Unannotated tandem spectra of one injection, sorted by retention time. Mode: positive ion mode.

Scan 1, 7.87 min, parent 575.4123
strong (>30%): 575.411
medium (5-30%): 572.430 572.383 543.017 541.180 535.700 512.375 499.147 489.306 439.011 413.281 393.393 369.244 367.279 342.309 341.239 335.251 321.238 297.241 269.196 265.047 243.290 219.161 185.010 182.169 165.134 120.962 92.069 89.061 84.059
weak (<5%): 555.352 490.159 406.271 405.298 188.103 169.132

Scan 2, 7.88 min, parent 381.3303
strong (>30%): 381.328
medium (5-30%): 379.192 365.293 364.314 363.335 363.301 340.186 334.218 324.328 305.176 289.175 289.087 271.150 248.085 239.165 218.006 202.793 198.090 177.085 169.094 147.042 137.062 136.999 133.086 131.027 130.051 129.047 128.030 127.034 121.022 119.087 114.088 113.015 111.038 95.012 93.065

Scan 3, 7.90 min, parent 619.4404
strong (>30%): 619.443 321.239 184.075
medium (5-30%): 617.358 617.187 616.175 604.182 581.301 558.174 483.304 479.326 394.225 392.309 379.339 356.990 351.246 347.264 322.242 315.188 311.252 306.121 287.190 281.105 263.025 261.149 242.283 221.149 197.012 185.064 181.035 180.007 140.064 125.062 124.998 117.039 91.064

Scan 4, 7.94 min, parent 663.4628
strong (>30%): 663.463 184.071
medium (5-30%): 661.429 661.383 661.071 489.882 469.352 393.287 392.317 370.781 367.267 365.297 363.169 357.140 349.266 348.282 336.169 334.240 321.256 321.210 317.236 311.112 309.263 293.153 284.264 253.151 209.074 208.004 204.123 191.182 189.080 185.075 171.011 153.000 137.007 121.067

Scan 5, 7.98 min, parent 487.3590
strong (>30%): 487.359
medium (5-30%): 485.396 462.060 451.291 438.158 427.233 412.376 397.266 385.262 383.462 375.207 357.197 355.212 345.252 331.255 315.778 313.198 308.212 300.055 239.112 223.152 223.072 217.953 184.079 177.009 176.943 171.014 164.936 155.017 144.039 143.053 140.072 137.010 118.996 99.065 66.901

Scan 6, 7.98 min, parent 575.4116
strong (>30%): 575.410
medium (5-30%): 572.977 567.954 519.437 365.160 329.173 305.240 280.183 236.959 184.076 149.020 139.016 133.106 119.054
weak (<5%): 570.135 567.125 534.293 503.277 496.371 422.068 405.214 399.182 395.280 352.225 335.251 329.204 327.057 321.238 317.997 291.223 283.825 266.281 249.179 248.993 233.077 83.047

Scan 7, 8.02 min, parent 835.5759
strong (>30%): 835.571 184.073
medium (5-30%): 833.541 832.547 813.573 799.606 799.263 791.023 781.475 775.391 697.500 670.205 666.453 650.589 555.034 537.408 535.226 508.437 494.269 483.353 452.250 445.289 433.282 427.731 395.284 385.172 369.301 348.226 347.244 293.221 266.252 238.062 208.001 157.133 115.071 87.043

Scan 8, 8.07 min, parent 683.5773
strong (>30%): 354.288 353.285
medium (5-30%): 645.600 567.405 565.376 563.421 540.450 465.326 401.266 391.322 381.242 371.279 371.168 369.290 368.801 368.282 367.258 360.281 359.781 359.279 356.799 355.290 353.330 351.983 350.284 338.246 279.236 255.224 250.990 249.141 242.150 233.138 227.239 221.146 216.147 96.040

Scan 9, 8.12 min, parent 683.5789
strong (>30%): 354.283 353.283
medium (5-30%): 644.589 566.406 549.447 549.377 542.405 519.300 399.027 393.341 393.298 391.307 391.296 372.279 370.784 370.296 369.790 369.296 368.797 368.282 360.297 356.881 350.266 336.256 322.240 269.144 242.147 232.998 225.122 212.216 197.074 184.073 177.112 171.014 141.016 123.120

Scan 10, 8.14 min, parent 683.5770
strong (>30%): 354.287 353.283 184.071
medium (5-30%): 680.339 658.961 589.433 535.980 443.236 437.191 391.298 380.291 370.834 368.286 367.252 360.284 359.781 359.276 356.873 355.278 355.204 353.357 350.786 350.357 350.275 341.180 335.270 335.249 289.194 251.291 212.140 169.070 155.141 142.939 141.091 132.076 111.080

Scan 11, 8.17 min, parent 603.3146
strong (>30%): 603.315
medium (5-30%): 601.546 582.721 565.418 559.403 545.363 543.374 523.367 489.257 488.326 483.360 481.344 469.180 462.256 458.269 433.204 421.406 383.286 367.264 359.191 357.272 341.191 333.107 332.204 308.268 305.239 303.235 281.102 271.323 267.177 255.885 213.071 185.936 153.021 109.101 95.086

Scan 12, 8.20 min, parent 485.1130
strong (>30%): 485.112 483.371 301.065 225.067
medium (5-30%): 483.423 483.284 482.305 452.247 437.036 413.213 347.185 343.237 303.066 302.049 300.057 299.061 284.056 284.030 283.041 281.054 272.202 252.952 239.122 227.046 226.048 223.149 223.066 209.026 195.125 172.098 169.050 151.044 149.049 133.086 119.082 101.060

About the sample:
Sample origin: Mus musculus
Instrument: maXis
Study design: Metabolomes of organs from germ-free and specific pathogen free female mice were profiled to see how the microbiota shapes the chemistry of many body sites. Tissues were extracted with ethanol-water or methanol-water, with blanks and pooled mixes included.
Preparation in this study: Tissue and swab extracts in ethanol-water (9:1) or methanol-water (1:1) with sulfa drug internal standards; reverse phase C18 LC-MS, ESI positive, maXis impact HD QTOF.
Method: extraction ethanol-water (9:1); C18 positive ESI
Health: healthy
Sex: female
Extract: ethanol-water (9:1)
Genotype: specific pathogen free
Title: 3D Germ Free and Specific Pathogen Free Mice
